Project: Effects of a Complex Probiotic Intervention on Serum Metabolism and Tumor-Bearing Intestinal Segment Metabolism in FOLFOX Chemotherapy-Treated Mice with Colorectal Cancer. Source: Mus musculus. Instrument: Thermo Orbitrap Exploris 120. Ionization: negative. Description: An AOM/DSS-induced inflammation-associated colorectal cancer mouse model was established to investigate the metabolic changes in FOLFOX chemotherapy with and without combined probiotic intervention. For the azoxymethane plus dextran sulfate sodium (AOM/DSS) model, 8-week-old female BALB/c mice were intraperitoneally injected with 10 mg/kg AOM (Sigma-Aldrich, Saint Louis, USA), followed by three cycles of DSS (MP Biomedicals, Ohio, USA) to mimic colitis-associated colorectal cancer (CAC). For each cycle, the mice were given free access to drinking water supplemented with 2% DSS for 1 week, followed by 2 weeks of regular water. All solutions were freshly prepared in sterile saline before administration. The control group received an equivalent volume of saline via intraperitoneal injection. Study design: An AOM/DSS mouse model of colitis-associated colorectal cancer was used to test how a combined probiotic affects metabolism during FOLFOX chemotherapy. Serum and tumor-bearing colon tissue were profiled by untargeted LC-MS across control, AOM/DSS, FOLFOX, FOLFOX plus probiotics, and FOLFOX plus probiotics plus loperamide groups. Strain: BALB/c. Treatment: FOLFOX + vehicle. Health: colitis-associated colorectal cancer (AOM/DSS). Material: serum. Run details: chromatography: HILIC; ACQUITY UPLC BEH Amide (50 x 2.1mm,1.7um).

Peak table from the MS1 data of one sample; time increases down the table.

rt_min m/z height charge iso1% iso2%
2.62 186.077 4.0e4 - - -
2.62 170.079 3.9e4 - - -
2.62 306.048 3.8e4 - - -
2.62 252.098 3.7e4 - - -
2.62 217.061 3.5e4 - - -
2.62 267.082 3.4e4 - - -
2.62 450.092 3.3e4 - - -
2.62 163.024 3.2e4 - - -
2.62 138.987 3.1e4 - - -
2.62 190.035 2.9e4 - - -
2.62 407.131 2.9e4 - - -
2.62 184.061 2.7e4 - - -
2.62 161.009 2.7e4 - - -
2.62 391.067 2.5e4 - - -
2.63 367.104 1.5e6 1 14 3
2.63 179.055 7.9e5 1 6 -
2.63 215.032 5.3e5 - - -
2.63 366.108 4.2e5 - - -
2.63 288.075 3.4e5 1 15 -
2.63 212.090 3.2e5 - - -
2.63 319.090 3.0e5 - - -
2.63 200.092 2.1e5 - - -
2.63 310.150 2.1e5 - - -
2.63 217.029 1.7e5 - - -
2.63 277.073 1.7e5 - - -
2.63 189.066 1.7e5 - - -
2.63 117.019 1.4e5 - - -
2.63 197.092 1.3e5 - - -
2.63 333.058 1.3e5 - - -
2.63 228.063 1.2e5 - - -
2.63 234.998 1.2e5 - - -
2.63 272.098 1.2e5 - - -
2.63 237.972 1.0e5 - - -
2.63 209.066 1.0e5 - - -
2.63 306.085 9.2e4 - - -
2.63 291.094 9.1e4 - - -
2.63 337.094 8.7e4 - - -
2.63 451.089 8.4e4 - - -
2.63 215.108 7.8e4 - - -
2.63 469.099 7.3e4 - - -
2.63 299.137 7.3e4 - - -
2.63 416.095 7.3e4 - - -
2.63 359.149 7.2e4 - - -
2.63 396.118 5.3e4 - - -
2.63 316.117 5.0e4 - - -
2.63 114.019 4.8e4 - - -
2.63 335.078 4.4e4 - - -
2.63 432.090 4.4e4 - - -
2.63 183.077 4.3e4 - - -
2.63 324.093 4.1e4 - - -
2.63 356.097 3.7e4 - - -
2.63 217.119 3.5e4 - - -
2.63 253.056 3.4e4 - - -
2.63 175.035 3.2e4 - - -
2.63 132.099 2.8e4 - - -
2.63 223.797 2.7e4 - - -
2.63 126.056 2.4e4 - - -
2.64 439.192 3.1e5 - - -
2.64 283.029 2.7e5 - - -
2.64 165.033 2.3e5 - - -
2.64 384.198 2.2e5 - - -
2.64 208.028 2.0e5 - - -
2.64 205.028 1.4e5 - - -
2.64 457.235 1.2e5 - - -
2.64 247.165 1.1e5 - - -
2.64 374.144 1.0e5 - - -
2.64 267.123 7.3e4 - - -
2.64 365.088 6.7e4 - - -
2.64 410.146 6.6e4 - - -
2.64 263.057 6.2e4 - - -
2.64 232.064 6.1e4 - - -
2.64 473.238 5.2e4 - - -
2.64 134.047 4.2e4 - - -
2.64 145.098 3.9e4 - - -
2.64 227.139 3.9e4 - - -
2.64 157.086 3.1e4 - - -
2.64 271.068 3.1e4 - - -
2.64 485.199 3.1e4 - - -
2.64 275.117 3.0e4 - - -
2.64 88.004 2.9e4 - - -
2.64 228.204 2.6e4 - - -
2.64 103.003 2.6e4 - - -
2.64 205.052 2.5e4 - - -
2.64 111.008 2.5e4 - - -
2.64 221.800 2.3e4 - - -
2.65 131.090 1.1e6 1 3 -
2.65 176.092 1.1e6 1 10 -
2.65 398.165 9.4e5 1 18 -
2.65 322.076 6.9e5 - - -
2.65 303.080 5.5e5 - - -
2.65 109.040 4.5e5 - - -
2.65 428.176 3.0e5 - - -
2.65 300.105 2.7e5 - - -
2.65 254.079 2.2e5 - - -
2.65 88.040 2.1e5 - - -
2.65 191.019 2.0e5 - - -
2.65 321.080 1.8e5 - - -
2.65 392.118 1.7e5 - - -
2.65 244.099 1.7e5 - - -
2.65 481.202 1.5e5 - - -
2.65 185.012 1.4e5 - - -
2.65 169.061 1.3e5 - - -
2.65 102.056 1.3e5 - - -
2.65 219.100 1.2e5 - - -
2.65 481.235 1.0e5 1 27 -
2.65 99.008 1.0e5 - - -
2.65 154.036 1.0e5 - - -
2.65 146.082 9.7e4 - - -
2.65 142.998 9.3e4 - - -
2.65 173.008 9.0e4 - - -
2.65 282.032 8.1e4 - - -
2.65 319.054 7.8e4 - - -
2.65 112.040 7.2e4 - - -
2.65 256.076 7.2e4 - - -
2.65 497.197 7.1e4 - - -
2.65 157.025 6.3e4 - - -
2.65 313.039 5.3e4 - - -
2.65 190.050 5.3e4 - - -
2.65 188.082 3.6e4 - - -
2.65 325.076 3.5e4 - - -
2.65 154.062 3.4e4 - - -
2.65 164.082 3.3e4 - - -
2.65 285.093 3.3e4 - - -
2.65 165.019 3.2e4 - - -
2.65 200.103 2.8e4 - - -
2.66 406.151 3.1e5 - - -
2.66 397.114 1.8e5 - - -
2.66 199.058 1.2e5 - - -
2.66 635.282 8.3e4 - - -
2.66 128.071 8.1e4 - - -
2.66 207.077 8.1e4 - - -
2.66 318.028 6.8e4 - - -
2.66 336.135 5.6e4 - - -
2.66 136.862 5.3e4 - - -
2.66 89.028 3.7e4 - - -
2.66 236.991 3.1e4 - - -
2.66 193.035 2.9e4 - - -
2.68 188.092 1.2e5 - - -
2.68 219.977 9.8e4 - - -
2.68 159.056 7.5e4 - - -
2.68 380.087 4.7e4 - - -
2.68 434.238 4.3e4 - - -
2.68 119.947 3.6e4 - - -
2.68 222.951 3.3e4 - - -
2.68 354.102 3.1e4 - - -
2.69 381.083 1.9e5 - - -
2.69 245.042 1.4e5 - - -
2.69 332.153 9.2e4 - - -
2.69 247.039 4.7e4 - - -
2.69 404.062 2.9e4 - - -
2.69 435.251 2.7e4 - - -
2.70 325.088 1.5e6 1 11 2
2.70 272.061 7.2e5 1 9 -
2.70 181.047 5.6e5 - - -
2.70 254.014 5.2e5 1 6 -
2.70 299.072 5.0e5 1 10 -
2.70 244.043 3.5e5 - - -
2.70 162.939 8.6e4 - - -
2.70 138.042 6.3e4 - - -
2.70 381.226 3.9e4 - - -
2.70 339.067 3.9e4 - - -
2.70 311.222 3.4e4 - - -
2.70 255.046 2.7e4 - - -
2.70 284.061 2.5e4 - - -
2.71 433.235 2.0e5 - - -
2.71 370.078 5.2e4 - - -
2.71 148.970 3.2e4 - - -
2.72 209.948 9.8e5 1 11 13
2.72 240.098 2.1e5 1 14 -
2.72 409.235 7.3e4 1 28 -
2.72 330.137 6.6e4 - - -
2.72 225.926 6.2e4 - - -
2.72 175.061 4.3e4 - - -
2.72 356.170 3.4e4 - - -
2.72 367.960 2.8e4 - - -
2.72 263.037 2.8e4 - - -
2.73 98.024 7.2e5 - - -
2.73 303.094 1.1e5 - - -
2.73 364.086 9.3e4 - - -
2.73 572.981 5.5e4 - - -
2.73 268.013 4.3e4 - - -
2.73 588.955 4.2e4 - - -
2.73 411.093 3.0e4 - - -
2.73 551.058 2.5e4 - - -
2.73 296.230 2.3e4 - - -
2.73 404.009 2.3e4 - - -
2.75 608.046 9.2e5 1 20 9
2.75 592.073 8.6e5 1 20 -
2.75 488.003 4.3e5 1 13 -
2.75 160.061 4.2e5 - - -
2.75 365.070 2.9e5 - - -
2.75 813.067 2.8e5 - - -
2.75 181.000 2.7e5 - - -
2.75 74.024 2.6e5 - - -
2.75 624.020 2.3e5 - - -
2.75 797.093 2.0e5 1 25 -
2.75 829.040 1.3e5 - - -
2.75 586.055 1.2e5 - - -
2.75 693.024 1.2e5 - - -
2.75 671.032 1.2e5 - - -
2.75 503.977 1.1e5 - - -
2.75 791.075 1.1e5 - - -
2.75 466.012 1.1e5 - - -
2.75 468.169 8.2e4 - - -
2.75 419.116 7.9e4 - - -
2.75 194.905 7.2e4 - - -
2.75 914.017 5.2e4 - - -
2.75 121.999 5.1e4 - - -
2.75 673.190 5.0e4 - - -
2.75 388.035 4.4e4 - - -
2.75 140.023 3.7e4 - - -
2.75 445.011 3.4e4 - - -
2.75 279.252 2.6e4 - - -
2.76 387.052 1.9e6 1 11 2
2.76 403.026 1.1e6 1 11 7
2.76 235.081 5.5e5 - - -
2.76 472.029 4.0e5 1 13 -
2.76 183.028 3.8e5 - - -
2.76 96.020 3.5e5 - - -
2.76 259.012 1.9e5 - - -
2.76 461.126 1.9e5 1 16 -
2.76 445.131 1.5e5 - - -
2.76 282.983 1.5e5 - - -
2.76 463.038 1.1e5 - - -
2.76 677.049 8.0e4 - - -
2.76 285.044 7.9e4 - - -
2.76 299.967 7.8e4 - - -
2.76 708.998 7.2e4 - - -
2.76 425.009 6.3e4 - - -
2.76 545.040 6.2e4 - - -
2.76 550.989 4.8e4 - - -
2.76 409.034 4.5e4 - - -
2.76 279.089 4.5e4 - - -
2.76 668.058 4.4e4 - - -
2.76 690.048 4.4e4 - - -
2.76 224.004 4.4e4 - - -
2.76 166.002 4.0e4 - - -
2.76 345.969 3.9e4 - - -
2.76 447.061 3.6e4 - - -
2.76 815.066 3.3e4 - - -
2.76 158.939 3.2e4 - - -
2.76 548.015 3.1e4 - - -
2.76 557.007 2.9e4 - - -
2.76 111.031 2.8e4 - - -
2.76 567.031 2.6e4 - - -
2.76 281.268 2.4e4 - - -
2.77 267.009 7.3e5 - - -
2.77 181.071 6.0e5 1 5 -
2.77 179.020 4.6e5 - - -
2.77 244.066 2.8e5 - - -
2.77 339.091 1.6e5 - - -
2.77 229.119 1.5e5 - - -
2.77 144.066 1.2e5 - - -
2.77 544.111 5.3e4 - - -
2.77 766.118 4.7e4 - - -
2.77 342.994 4.5e4 - - -
2.77 485.029 4.5e4 - - -
2.77 396.118 4.1e4 - - -
2.77 460.984 3.9e4 - - -
2.77 561.015 3.7e4 - - -
2.77 560.086 3.3e4 - - -
2.77 131.071 2.6e4 - - -
2.77 554.072 2.4e4 - - -
2.77 570.045 2.4e4 - - -
2.78 369.120 6.3e5 1 13 -
2.78 217.047 1.5e5 - - -
2.78 368.123 1.5e5 - - -
2.78 397.114 1.2e5 - - -
2.78 469.055 7.1e4 - - -
2.78 346.024 5.7e4 - - -
2.78 226.057 4.5e4 - - -
2.78 291.990 3.8e4 - - -
2.78 324.043 3.8e4 - - -
2.78 282.032 3.7e4 - - -
2.78 135.971 2.8e4 - - -
2.78 279.929 2.7e4 - - -
2.78 136.891 2.6e4 - - -
2.78 280.008 2.6e4 - - -
2.79 119.035 1.1e6 - - -
2.79 130.051 5.6e5 - - -
2.79 277.073 4.3e5 1 12 -
2.79 219.048 2.3e5 - - -
2.79 340.020 2.2e5 - - -
2.79 156.052 1.5e5 - - -
2.79 264.034 1.1e5 - - -
2.79 127.026 8.4e4 - - -
2.79 229.144 7.3e4 - - -
2.79 349.050 6.5e4 - - -
2.79 572.125 6.3e4 - - -
2.79 239.990 5.3e4 - - -
2.79 265.068 4.3e4 - - -
2.79 437.997 3.7e4 - - -
2.79 286.016 3.0e4 - - -
2.80 113.024 1.5e6 - - -
2.80 71.014 4.7e5 - - -
2.80 278.087 2.1e5 - - -
2.80 310.150 1.9e5 - - -
2.80 269.087 1.9e5 - - -
2.80 234.975 1.3e5 - - -
2.80 299.005 1.1e5 - - -
2.80 422.023 8.7e4 - - -
2.80 205.052 7.4e4 - - -
2.80 220.995 7.1e4 - - -
2.80 381.008 6.7e4 - - -
2.80 554.257 6.4e4 - - -
2.80 122.975 4.7e4 - - -
2.80 519.999 4.7e4 - - -
2.80 311.061 4.1e4 - - -
2.80 300.066 3.6e4 - - -
2.80 402.088 3.4e4 - - -
2.80 504.025 3.4e4 - - -
2.80 473.238 3.2e4 - - -
2.80 143.021 3.0e4 - - -
2.80 119.947 3.0e4 - - -
2.80 126.056 2.7e4 - - -
2.80 116.972 2.3e4 - - -
2.82 547.167 6.0e5 1 23 -
2.82 314.064 2.4e5 - - -
2.82 546.171 1.8e5 - - -
2.82 298.069 1.1e5 - - -
2.82 129.030 8.6e4 - - -
2.82 316.061 8.2e4 - - -
2.82 344.134 7.7e4 - - -
2.82 219.977 7.0e4 - - -
2.82 143.991 7.0e4 - - -
2.82 116.928 6.7e4 - - -
2.82 452.081 6.6e4 - - -
2.82 463.092 5.9e4 - - -
2.82 192.029 5.6e4 - - -
2.82 223.019 4.9e4 - - -
2.82 309.092 3.7e4 - - -
2.82 225.061 3.3e4 - - -
2.82 396.982 2.7e4 - - -
2.83 283.029 1.8e5 - - -
2.83 260.077 1.1e5 - - -
2.83 229.007 1.0e5 - - -
2.83 134.865 8.8e4 - - -
2.83 457.135 5.2e4 - - -
2.83 325.077 4.8e4 - - -
2.83 425.123 4.6e4 - - -
2.83 130.998 4.6e4 - - -
2.83 105.989 3.3e4 - - -
2.83 165.040 3.0e4 - - -
2.83 202.987 2.9e4 - - -
2.84 201.025 1.1e6 - - -
2.84 211.001 6.4e5 - - -
2.84 105.037 3.0e5 - - -
2.84 328.106 2.3e5 - - -
2.84 235.973 1.9e5 - - -
2.84 203.022 1.6e5 - - -
2.84 302.072 1.4e5 - - -
2.84 82.954 6.0e4 - - -
2.84 398.122 5.7e4 - - -
2.84 150.039 4.9e4 - - -
2.84 255.250 4.3e4 - - -
2.84 373.060 3.5e4 - - -
2.85 144.030 1.3e6 - - -
2.85 148.043 1.2e6 - - -
2.85 276.076 1.4e5 - - -
2.85 259.012 9.3e4 - - -
2.85 307.083 9.1e4 - - -
2.85 100.040 3.9e4 - - -
2.85 231.978 3.2e4 - - -
2.85 239.059 3.2e4 - - -
2.86 280.235 7.2e5 - - -
2.86 387.106 3.1e5 - - -
2.86 137.035 2.0e5 - - -
2.86 215.103 1.9e5 - - -
2.86 1073.602 1.9e5 - - -
2.86 241.216 1.7e5 1 20 -
2.86 1037.058 1.5e5 - - -
2.86 1023.084 1.3e5 - - -
2.86 956.576 1.2e5 - - -
2.86 134.894 1.0e5 - - -
2.86 1018.083 9.9e4 1 82 -
2.86 1022.088 9.6e4 - - -
2.86 225.087 7.4e4 - - -
2.86 306.086 5.3e4 - - -
2.86 306.251 3.8e4 - - -
2.86 270.251 3.7e4 - - -
2.86 390.293 3.6e4 - - -
2.86 278.220 3.3e4 - - -
2.86 409.078 2.9e4 - - -
2.86 218.998 2.6e4 - - -
2.87 999.106 2.0e6 1 46 46
2.87 79.957 1.6e6 - - -
2.87 1124.120 1.3e6 1 63 55
2.87 303.232 7.7e5 - - -
2.87 1061.613 7.5e5 1 89 52
2.87 936.599 7.2e5 1 89 36
2.87 281.995 5.7e5 - - -
2.87 811.585 4.9e5 1 56 -
2.87 874.593 4.6e5 1 79 -
2.87 125.004 4.2e5 - - -
2.87 1124.620 3.9e5 2 215 -
2.87 374.035 3.5e5 - - -
2.87 999.607 3.3e5 1 83 -
2.87 346.989 3.3e5 - - -
2.87 423.130 2.9e5 - - -
2.87 206.010 2.7e5 - - -
